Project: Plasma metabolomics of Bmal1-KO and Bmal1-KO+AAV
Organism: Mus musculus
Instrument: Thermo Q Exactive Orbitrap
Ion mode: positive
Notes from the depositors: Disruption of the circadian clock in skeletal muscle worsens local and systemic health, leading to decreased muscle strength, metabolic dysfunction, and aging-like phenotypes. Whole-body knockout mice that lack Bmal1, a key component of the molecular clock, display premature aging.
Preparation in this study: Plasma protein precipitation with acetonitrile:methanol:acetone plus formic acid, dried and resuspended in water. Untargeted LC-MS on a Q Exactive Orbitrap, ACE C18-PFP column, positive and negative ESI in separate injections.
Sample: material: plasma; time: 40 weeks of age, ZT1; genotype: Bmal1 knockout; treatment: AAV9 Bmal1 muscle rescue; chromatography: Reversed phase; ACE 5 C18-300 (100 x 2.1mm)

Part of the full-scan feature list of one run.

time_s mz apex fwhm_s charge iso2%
150 83.022 1.8e5 10 - -
150 133.033 8.8e5 3 - -
150 149.018 7.4e5 3 1 -
150 288.154 7.0e5 4 1 -
150 122.036 2.5e5 4 - -
150 247.048 2.0e5 3 - -
150 101.523 1.2e5 4 - -
150 124.028 1.1e5 3 - -
151 105.055 1.1e6 4 1 -
151 176.051 3.8e5 2 2 -
151 262.012 3.5e5 3 - -
151 233.059 2.7e5 3 1 -
151 221.981 2.7e5 4 - -
151 173.029 2.6e5 4 1 12
151 263.020 2.6e5 3 1 16
151 191.040 2.4e5 9 1 15
151 203.971 2.4e5 4 - -
151 244.997 1.4e5 5 - -
151 204.979 6.6e5 5 1 10
151 110.528 5.4e5 4 - -
151 193.028 2.8e5 4 - -
151 88.048 1.7e5 5 - -
151 146.117 1.5e5 5 - -
152 189.032 1.2e5 4 - -
152 329.065 1.3e5 3 - -
152 165.036 2.9e5 3 2 -
152 86.060 1.8e5 6 - -
152 171.062 1.2e5 4 - -
152 88.023 6.7e5 11 - -
152 97.008 1.4e5 14 - -
152 135.101 1.2e5 15 - -
153 126.055 2.5e5 4 - -
153 274.139 1.9e5 6 1 -
153 143.996 2.0e5 18 - -
153 176.972 2.5e5 14 - -
154 99.531 4.4e5 12 - -
154 337.123 1.3e5 4 - -
154 140.028 1.2e5 3 - -
154 185.055 5.2e5 4 1 -
154 125.002 1.4e5 15 - -
154 200.972 1.4e5 15 - -
154 105.004 1.4e5 15 - -
154 129.066 1.2e5 3 - -
154 207.037 8.5e5 3 1 -
154 203.138 3.6e5 3 - -
154 299.076 2.8e5 3 - -
154 170.064 2.8e5 3 - -
154 243.028 2.4e5 4 - -
154 161.969 1.7e5 16 - -
154 286.995 1.3e5 4 - -
155 206.044 7.3e5 3 2 -
155 285.987 2.6e5 4 - -
155 85.076 1.9e5 3 - -
155 131.023 4.6e5 4 - -
155 130.008 2.8e5 16 - -
155 214.031 1.6e5 3 - -
155 142.531 7.5e5 3 - -
155 232.128 4.1e5 3 1 -
155 130.050 1.9e5 4 - -
155 282.016 1.5e5 4 - -
155 257.992 1.3e5 4 - -
155 143.033 1.3e5 3 - -
155 427.054 1.2e5 3 - -
156 198.056 1.7e5 3 - -
156 328.228 5.2e5 2 1 -
156 95.153 4.7e5 3 - -
156 411.081 2.5e5 4 - -
156 164.146 2.3e5 2 - -
156 255.045 1.5e5 3 - -
156 211.057 1.4e5 4 - -
156 167.106 1.2e5 15 - -
156 139.963 1.7e5 17 - -
156 227.024 1.6e5 4 - -
156 140.151 3.9e5 3 - -
156 119.090 2.7e5 9 - -
156 133.525 2.3e5 4 - -
156 122.018 2.1e5 4 - -
156 85.076 1.5e5 1 - -
156 210.056 9.2e5 5 - -
156 143.161 2.4e5 2 - -
156 316.149 1.7e5 2 - -
156 159.065 1.4e5 16 - -
156 107.086 1.4e5 17 - -
157 117.091 2.3e5 97 - -
157 417.098 7.6e5 2 1 -
157 182.115 5.1e5 4 - -
157 433.067 1.5e5 2 - -
157 75.031 4.0e5 4 - -
157 263.195 3.8e5 4 - -
157 73.029 2.3e5 6 - -
157 70.013 2.0e5 2 - -
158 439.080 6.6e5 2 1 -
158 125.060 2.2e5 141 - -
158 231.034 3.2e5 4 - -
158 129.091 1.9e5 3 - -
158 87.094 4.0e5 5 - -
158 159.138 2.2e5 188 - -
159 137.118 8.4e5 6 - -
159 136.021 1.5e5 57 - -
159 285.178 2.5e5 3 - -
159 432.236 1.8e5 1 - -
159 144.065 1.8e5 27 - -
160 216.053 1.6e5 6 - -
160 75.031 3.2e5 2 - -
160 70.013 2.8e5 6 - -
160 160.103 2.7e5 4 - -
160 170.057 2.6e5 3 - -
160 127.075 1.7e5 3 - -
160 157.012 1.5e5 1 - -
160 176.065 5.2e5 6 - -
160 135.109 1.7e5 4 - -
160 129.020 1.4e5 1 - -
160 88.103 1.3e5 5 - -
160 132.259 1.7e5 1 - -
160 132.034 1.2e5 3 - -
160 139.002 1.7e5 4 - -
160 139.075 1.3e5 54 - -
161 213.036 1.3e5 3 - -
162 123.080 1.4e5 54 - -
162 167.106 1.3e5 208 - -
162 87.044 6.9e5 51 - -
162 191.054 1.5e5 3 - -
162 111.117 3.0e5 319 - -
162 203.052 1.3e5 2 - -
162 119.085 1.2e5 56 - -
162 86.119 1.2e5 3 - -
163 83.086 1.5e5 1 - -
163 135.117 1.3e5 54 - -
163 257.146 4.1e5 6 - -
163 97.101 1.3e5 204 - -
163 160.060 1.8e5 8 - -
163 101.024 1.4e5 5 - -
163 139.963 1.6e5 187 - -
164 83.022 1.8e5 3 - -
165 115.050 1.3e5 4 - -
165 288.154 6.1e5 6 1 -
166 242.149 1.3e5 6 - -
166 204.122 1.2e5 7 - -
167 166.072 5.5e5 4 1 -
168 190.016 5.2e5 4 1 4
168 110.060 4.6e5 4 - -
171 232.128 1.9e5 4 1 -
171 209.053 1.0e6 4 1 -
171 144.102 3.0e5 6 - -
171 151.536 2.2e5 4 2 -
173 276.143 2.0e5 5 - -
173 229.087 2.8e5 7 2 -
173 295.157 1.6e5 6 - -
174 143.118 2.2e5 6 - -
177 182.044 1.3e5 5 - -
182 135.101 1.3e5 53 - -
182 171.534 2.8e5 4 2 -
182 433.156 1.3e5 7 - -
183 133.049 2.3e5 5 - -
184 258.108 1.3e5 5 - -
187 162.058 7.0e5 5 - -
189 309.057 2.4e5 5 1 -
189 304.102 1.5e5 5 - -
191 202.118 1.6e5 10 - -
191 276.143 2.9e5 6 1 -
192 191.102 1.2e5 5 - -
192 140.034 5.4e5 4 - -
192 127.039 2.6e5 7 - -
192 103.039 2.2e5 198 - -
192 185.042 2.0e5 5 - -
193 129.066 2.6e5 4 - -
194 188.055 2.3e5 5 - -
195 151.039 1.2e5 3 - -
198 240.108 2.3e5 5 1 -
199 145.049 1.9e5 14 - -
199 129.052 1.2e5 48 - -
200 162.058 1.6e5 5 - -
201 211.107 1.9e5 5 1 -
203 241.045 1.4e5 5 1 -
203 225.086 1.4e5 4 - -
204 88.024 1.0e6 48 - -
204 148.018 1.3e5 51 - -
205 185.092 1.2e5 5 - -
207 153.052 2.1e5 9 - -
208 148.039 1.4e5 14 - -
209 139.982 3.3e5 229 - -
209 83.022 2.7e5 47 - -
210 171.149 1.6e5 10 - -
211 127.050 2.1e5 4 - -
211 257.146 3.0e5 2 - -
212 156.042 8.8e5 28 - -
212 344.133 2.5e5 5 1 -
213 127.075 1.8e5 219 - -
213 86.993 1.4e5 181 - -
213 134.987 1.4e5 182 - -
213 285.278 1.3e5 1 - -
213 149.044 1.2e5 210 - -
213 263.099 1.2e5 3 - -
213 121.065 5.4e5 9 - -
213 223.106 1.8e5 7 - -
213 109.065 1.5e5 181 - -
214 120.052 2.3e5 5 - -
214 141.127 1.2e5 53 - -
214 266.033 1.8e5 6 - -
214 279.158 1.3e5 306 - -
